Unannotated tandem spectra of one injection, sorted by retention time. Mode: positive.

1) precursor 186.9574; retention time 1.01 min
productMz=97.967, rel=629; productMz=100.930, rel=487; productMz=101.961, rel=85; productMz=113.963, rel=87; productMz=116.951, rel=95; productMz=117.940, rel=115; productMz=117.971, rel=90; productMz=118.942, rel=999; productMz=118.971, rel=123; productMz=124.967, rel=145; productMz=128.936, rel=301; productMz=128.965, rel=108; productMz=136.929, rel=95; productMz=136.952, rel=308

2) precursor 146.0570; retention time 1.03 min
productMz=104.044, rel=999; productMz=117.041, rel=650; productMz=118.076, rel=770; productMz=129.042, rel=469

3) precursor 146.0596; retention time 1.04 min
productMz=101.036, rel=771; productMz=104.030, rel=999; productMz=105.054, rel=315; productMz=117.055, rel=780; productMz=118.044, rel=745; productMz=118.064, rel=281

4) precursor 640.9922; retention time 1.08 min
productMz=167.993, rel=149; productMz=265.986, rel=153; productMz=310.897, rel=151; productMz=352.965, rel=168; productMz=371.181, rel=112; productMz=376.936, rel=119; productMz=410.040, rel=142; productMz=429.098, rel=134; productMz=490.922, rel=125; productMz=517.998, rel=164; productMz=554.899, rel=136; productMz=580.931, rel=121; productMz=582.022, rel=160; productMz=602.034, rel=999

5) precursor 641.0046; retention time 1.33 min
productMz=228.015, rel=306; productMz=241.106, rel=405; productMz=251.008, rel=240; productMz=423.184, rel=244; productMz=515.274, rel=306; productMz=517.179, rel=312; productMz=518.026, rel=230; productMz=576.083, rel=216; productMz=581.993, rel=261; productMz=602.027, rel=999; productMz=603.010, rel=278; productMz=603.038, rel=227; productMz=619.943, rel=223; productMz=641.005, rel=512

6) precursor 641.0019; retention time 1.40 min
productMz=267.131, rel=151; productMz=332.988, rel=134; productMz=392.828, rel=149; productMz=444.912, rel=159; productMz=445.122, rel=134; productMz=483.056, rel=142; productMz=541.008, rel=136; productMz=602.029, rel=999; productMz=603.041, rel=142; productMz=603.995, rel=140; productMz=604.033, rel=177; productMz=622.048, rel=140; productMz=635.488, rel=132; productMz=640.999, rel=242

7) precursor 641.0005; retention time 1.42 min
productMz=299.945, rel=245; productMz=320.982, rel=227; productMz=341.027, rel=157; productMz=411.925, rel=136; productMz=425.019, rel=180; productMz=493.413, rel=153; productMz=539.961, rel=178; productMz=539.999, rel=252; productMz=544.086, rel=173; productMz=544.999, rel=197; productMz=561.135, rel=155; productMz=602.039, rel=999; productMz=603.036, rel=160; productMz=608.936, rel=150

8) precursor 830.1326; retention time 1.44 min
productMz=132.976, rel=167; productMz=205.081, rel=144; productMz=207.105, rel=142; productMz=209.115, rel=527; productMz=210.108, rel=152; productMz=323.963, rel=175; productMz=375.017, rel=175; productMz=414.958, rel=185; productMz=445.017, rel=218; productMz=525.532, rel=190; productMz=529.076, rel=138; productMz=643.922, rel=161; productMz=644.015, rel=999; productMz=645.012, rel=196

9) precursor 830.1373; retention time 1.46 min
productMz=167.056, rel=80; productMz=208.090, rel=68; productMz=209.116, rel=446; productMz=210.120, rel=218; productMz=210.145, rel=103; productMz=213.081, rel=76; productMz=391.032, rel=73; productMz=546.456, rel=81; productMz=621.962, rel=69; productMz=644.015, rel=999; productMz=645.010, rel=184; productMz=645.052, rel=79; productMz=646.166, rel=77; productMz=677.128, rel=77

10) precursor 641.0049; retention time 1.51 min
productMz=206.897, rel=126; productMz=351.078, rel=117; productMz=374.957, rel=112; productMz=389.177, rel=110; productMz=407.122, rel=179; productMz=413.070, rel=212; productMz=426.117, rel=121; productMz=440.101, rel=149; productMz=441.149, rel=161; productMz=445.156, rel=135; productMz=582.003, rel=117; productMz=602.023, rel=999; productMz=603.012, rel=168; productMz=622.026, rel=161

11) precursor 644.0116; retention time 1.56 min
productMz=290.007, rel=209; productMz=327.149, rel=161; productMz=331.002, rel=184; productMz=396.057, rel=224; productMz=401.036, rel=155; productMz=435.986, rel=159; productMz=445.187, rel=159; productMz=455.975, rel=268; productMz=517.991, rel=161; productMz=563.009, rel=169; productMz=601.967, rel=207; productMz=602.019, rel=805; productMz=639.980, rel=194; productMz=644.020, rel=999

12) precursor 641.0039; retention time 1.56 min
productMz=204.971, rel=142; productMz=209.115, rel=193; productMz=272.067, rel=184; productMz=371.968, rel=278; productMz=399.089, rel=175; productMz=414.945, rel=142; productMz=426.183, rel=147; productMz=462.978, rel=152; productMz=463.050, rel=257; productMz=479.561, rel=149; productMz=527.038, rel=161; productMz=538.010, rel=158; productMz=602.025, rel=999; productMz=613.210, rel=165

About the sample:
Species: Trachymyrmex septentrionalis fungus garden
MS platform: maXis
Study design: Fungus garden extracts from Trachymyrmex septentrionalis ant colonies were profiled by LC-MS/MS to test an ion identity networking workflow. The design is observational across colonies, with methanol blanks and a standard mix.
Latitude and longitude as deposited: 34.92 N, 79.35 W
Extract: dichloromethane-methanol 2:1
Method: reverse phase C18, ESI positive, maXis Q-TOF
Material: fungus garden
Project: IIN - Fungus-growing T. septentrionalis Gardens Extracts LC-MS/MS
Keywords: Trachymyrmex septentrionalis, Fungus-growing ants
